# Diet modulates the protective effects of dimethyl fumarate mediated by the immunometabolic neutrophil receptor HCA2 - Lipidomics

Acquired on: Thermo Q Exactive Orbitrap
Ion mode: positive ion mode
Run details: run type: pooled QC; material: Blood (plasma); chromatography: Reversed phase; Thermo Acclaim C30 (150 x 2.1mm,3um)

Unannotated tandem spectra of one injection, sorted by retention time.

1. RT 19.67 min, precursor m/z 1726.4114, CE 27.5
picco 925.730 int. 100
picco 926.730 int. 81
picco 645.490 int. 28
picco 824.687 int. 23
picco 823.682 int. 23
picco 621.489 int. 16
picco 599.506 int. 11
picco 623.502 int. 8
picco 622.490 int. 8
picco 1128.627 int. 7
picco 877.927 int. 7
picco 646.494 int. 7
picco 407.824 int. 6
picco 380.800 int. 5
picco 387.169 int. 5
picco 222.690 int. 5
picco 227.362 int. 4

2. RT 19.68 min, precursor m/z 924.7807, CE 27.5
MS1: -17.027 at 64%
picco 81.070 int. 100
picco 95.086 int. 96
picco 91.954 int. 69
picco 67.055 int. 68
picco 91.948 int. 52
picco 82.073 int. 48
picco 96.089 int. 45
picco 133.101 int. 45
picco 119.086 int. 43
picco 132.092 int. 41
picco 696.169 int. 39
picco 907.987 int. 37
picco 142.853 int. 36
picco 121.101 int. 34
picco 70.073 int. 34
picco 109.102 int. 33

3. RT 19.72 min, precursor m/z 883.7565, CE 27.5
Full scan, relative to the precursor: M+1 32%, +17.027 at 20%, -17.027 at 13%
picco 91.949 int. 100
picco 91.954 int. 88
picco 95.086 int. 67
picco 782.923 int. 54
picco 370.330 int. 48
picco 88.860 int. 47
picco 495.918 int. 46
picco 75.953 int. 43

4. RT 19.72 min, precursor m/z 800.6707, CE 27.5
picco 91.950 int. 100
picco 800.675 int. 84
picco 335.869 int. 33
picco 308.019 int. 23

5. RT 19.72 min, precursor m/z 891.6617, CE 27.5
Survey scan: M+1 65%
picco 91.952 int. 100
picco 823.685 int. 47
picco 244.221 int. 38
picco 88.948 int. 29
picco 99.852 int. 28
picco 63.889 int. 26

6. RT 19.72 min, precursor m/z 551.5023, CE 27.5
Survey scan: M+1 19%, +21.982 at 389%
picco 91.949 int. 100
picco 551.500 int. 58
picco 91.955 int. 54
picco 71.086 int. 46
picco 85.101 int. 43
picco 95.086 int. 38
picco 220.066 int. 31

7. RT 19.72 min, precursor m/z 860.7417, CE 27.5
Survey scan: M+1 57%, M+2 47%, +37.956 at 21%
picco 60.056 int. 100
picco 91.950 int. 85
picco 60.081 int. 82
picco 91.955 int. 78
picco 148.103 int. 57
picco 410.090 int. 55
picco 529.089 int. 51
picco 458.254 int. 50
picco 265.184 int. 46
picco 387.437 int. 46
picco 147.923 int. 46

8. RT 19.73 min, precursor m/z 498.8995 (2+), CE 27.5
picco 91.951 int. 100
picco 790.238 int. 45
picco 934.078 int. 45
picco 156.918 int. 43
picco 176.698 int. 43
picco 95.327 int. 40
picco 128.203 int. 39
picco 76.555 int. 37
picco 90.443 int. 35
picco 88.046 int. 34

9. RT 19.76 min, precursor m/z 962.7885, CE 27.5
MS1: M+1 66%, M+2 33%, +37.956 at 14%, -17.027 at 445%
picco 91.951 int. 100
picco 93.069 int. 20
picco 685.044 int. 20
picco 401.256 int. 19
picco 294.801 int. 17
picco 111.933 int. 17

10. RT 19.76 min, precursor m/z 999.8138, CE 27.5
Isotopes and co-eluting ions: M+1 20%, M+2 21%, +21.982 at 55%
picco 91.951 int. 100
picco 961.070 int. 25
picco 743.652 int. 25
picco 945.824 int. 24
picco 721.693 int. 23
picco 578.788 int. 22
picco 81.070 int. 21

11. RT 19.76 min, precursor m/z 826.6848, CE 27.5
picco 91.950 int. 100
picco 826.693 int. 50
picco 116.083 int. 21
picco 252.002 int. 20
picco 88.907 int. 20
picco 173.964 int. 19

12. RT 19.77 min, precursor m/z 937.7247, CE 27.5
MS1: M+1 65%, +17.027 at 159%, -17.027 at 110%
picco 91.955 int. 100
picco 937.720 int. 89
picco 91.949 int. 86
picco 433.431 int. 57
picco 279.793 int. 52
picco 432.509 int. 52
picco 308.168 int. 51
picco 688.755 int. 51
picco 93.944 int. 47
picco 157.835 int. 44
picco 108.010 int. 40

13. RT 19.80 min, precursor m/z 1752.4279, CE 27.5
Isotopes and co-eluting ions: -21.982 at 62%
picco 925.725 int. 100
picco 926.742 int. 64
picco 899.716 int. 64
picco 875.720 int. 63
picco 849.704 int. 48
picco 900.722 int. 46
picco 876.718 int. 36
picco 1729.923 int. 29
picco 621.492 int. 28
picco 1309.763 int. 27
picco 962.749 int. 23
picco 399.160 int. 22
picco 595.484 int. 22
picco 851.559 int. 22
picco 406.402 int. 20
picco 645.498 int. 19
picco 259.747 int. 18
picco 362.926 int. 16
picco 181.310 int. 15
picco 356.056 int. 15
picco 183.381 int. 15
picco 161.400 int. 14

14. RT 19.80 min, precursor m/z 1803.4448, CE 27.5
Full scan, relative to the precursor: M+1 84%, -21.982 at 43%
picco 975.747 int. 100
picco 976.748 int. 75
picco 926.728 int. 44
picco 850.705 int. 41
picco 925.743 int. 41
picco 1338.307 int. 39
picco 1419.934 int. 37
picco 517.274 int. 31
picco 230.375 int. 29
picco 306.796 int. 27
picco 181.919 int. 26
picco 149.689 int. 18
picco 127.097 int. 18

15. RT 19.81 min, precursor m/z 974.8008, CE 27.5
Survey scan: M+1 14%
picco 91.954 int. 100
picco 226.953 int. 78
picco 95.086 int. 59
picco 81.070 int. 56
picco 762.901 int. 40
picco 223.842 int. 38
picco 172.194 int. 38
picco 160.883 int. 33
picco 356.968 int. 33
picco 476.666 int. 32
picco 108.972 int. 32

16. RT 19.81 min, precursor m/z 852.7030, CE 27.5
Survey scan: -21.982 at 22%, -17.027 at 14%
picco 91.954 int. 100
picco 852.696 int. 54
picco 91.948 int. 41
picco 240.967 int. 18
picco 226.954 int. 16
picco 60.056 int. 12

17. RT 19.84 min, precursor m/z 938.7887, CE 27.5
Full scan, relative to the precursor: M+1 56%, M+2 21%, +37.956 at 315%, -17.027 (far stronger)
picco 91.954 int. 100
picco 91.948 int. 66
picco 923.725 int. 24
picco 842.350 int. 21
picco 323.829 int. 20

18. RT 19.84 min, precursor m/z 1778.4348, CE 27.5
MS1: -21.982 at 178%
picco 901.737 int. 100
picco 599.509 int. 94
picco 899.711 int. 94
picco 600.507 int. 78
picco 925.737 int. 69
picco 875.717 int. 51
picco 621.488 int. 49
picco 601.516 int. 34
picco 951.755 int. 26
picco 1112.230 int. 21
picco 689.941 int. 20
picco 1042.789 int. 19
picco 474.151 int. 17
picco 177.253 int. 11
picco 197.519 int. 11
picco 133.101 int. 10

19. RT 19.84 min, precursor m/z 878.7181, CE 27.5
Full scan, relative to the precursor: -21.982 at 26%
picco 878.726 int. 100
picco 91.955 int. 23
picco 91.949 int. 23
picco 585.662 int. 14
picco 720.940 int. 14
picco 95.086 int. 14
picco 634.442 int. 13
picco 379.671 int. 12
picco 165.195 int. 11
picco 93.022 int. 10

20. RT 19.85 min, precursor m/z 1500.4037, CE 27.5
picco 710.457 int. 100
picco 476.116 int. 93
picco 199.034 int. 90
picco 180.025 int. 83
picco 656.273 int. 82
picco 245.064 int. 80
picco 373.337 int. 79
picco 223.483 int. 76
picco 103.334 int. 73
picco 176.566 int. 73

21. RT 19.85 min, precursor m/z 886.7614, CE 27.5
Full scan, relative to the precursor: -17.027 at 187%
picco 225.767 int. 100
picco 183.909 int. 84
picco 169.815 int. 82
picco 91.953 int. 77

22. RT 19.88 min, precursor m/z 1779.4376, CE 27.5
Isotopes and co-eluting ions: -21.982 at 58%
picco 901.730 int. 100
picco 899.716 int. 94
picco 900.725 int. 41
picco 600.504 int. 38
picco 902.736 int. 35
picco 599.509 int. 28
picco 621.492 int. 28
picco 875.715 int. 17
picco 601.510 int. 14
picco 823.243 int. 11
picco 926.743 int. 11
picco 263.239 int. 10
picco 571.466 int. 9
picco 346.665 int. 9
picco 659.185 int. 9
picco 377.981 int. 8
picco 360.617 int. 8
picco 269.638 int. 8
picco 289.510 int. 8
picco 205.092 int. 7
picco 192.830 int. 6
picco 191.611 int. 6

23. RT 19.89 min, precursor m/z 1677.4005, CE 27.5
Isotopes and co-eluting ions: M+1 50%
picco 901.728 int. 100
picco 902.739 int. 62
picco 795.685 int. 61
picco 539.245 int. 55
picco 264.142 int. 44
picco 269.658 int. 44
picco 276.015 int. 41
picco 204.093 int. 39
picco 153.317 int. 36
picco 126.148 int. 31
picco 116.040 int. 26

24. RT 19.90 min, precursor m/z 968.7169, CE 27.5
picco 91.953 int. 100
picco 901.721 int. 49
picco 931.526 int. 42
picco 174.004 int. 39
picco 332.063 int. 38
picco 162.059 int. 38
picco 199.932 int. 34

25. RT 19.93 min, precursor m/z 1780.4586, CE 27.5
picco 901.728 int. 100
picco 902.732 int. 61
picco 621.487 int. 29
picco 599.505 int. 15
picco 622.491 int. 10
picco 600.505 int. 5

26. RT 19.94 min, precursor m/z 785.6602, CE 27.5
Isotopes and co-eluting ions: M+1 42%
picco 785.667 int. 100
picco 91.949 int. 49
picco 184.074 int. 30
picco 337.280 int. 16
picco 111.152 int. 13
picco 66.902 int. 11

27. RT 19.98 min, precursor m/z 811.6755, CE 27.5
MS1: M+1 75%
picco 811.683 int. 100
picco 91.953 int. 77
picco 184.075 int. 42
picco 272.986 int. 26
picco 535.471 int. 24
picco 498.747 int. 23
picco 274.241 int. 19
picco 337.032 int. 19
picco 74.010 int. 18

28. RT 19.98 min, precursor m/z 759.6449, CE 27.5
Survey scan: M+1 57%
picco 184.073 int. 100
picco 759.644 int. 73
picco 91.948 int. 66
picco 91.954 int. 52
picco 686.025 int. 30
picco 720.318 int. 26
picco 62.014 int. 19

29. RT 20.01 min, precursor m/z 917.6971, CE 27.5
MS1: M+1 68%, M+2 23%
picco 91.951 int. 100
picco 675.268 int. 28
picco 490.599 int. 23
picco 672.947 int. 23
picco 600.152 int. 22
picco 845.144 int. 21
picco 539.851 int. 21
picco 523.907 int. 21
picco 807.042 int. 21
picco 203.831 int. 20
picco 456.678 int. 20
picco 74.931 int. 19
picco 859.325 int. 19

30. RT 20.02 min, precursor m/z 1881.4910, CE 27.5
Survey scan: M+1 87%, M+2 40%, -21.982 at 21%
picco 951.743 int. 100
picco 952.747 int. 49
picco 647.503 int. 20
picco 669.487 int. 14
picco 977.767 int. 8
picco 1870.285 int. 6
picco 671.507 int. 6
picco 513.720 int. 5
picco 648.499 int. 5
picco 826.166 int. 5
picco 327.229 int. 4
picco 243.883 int. 4
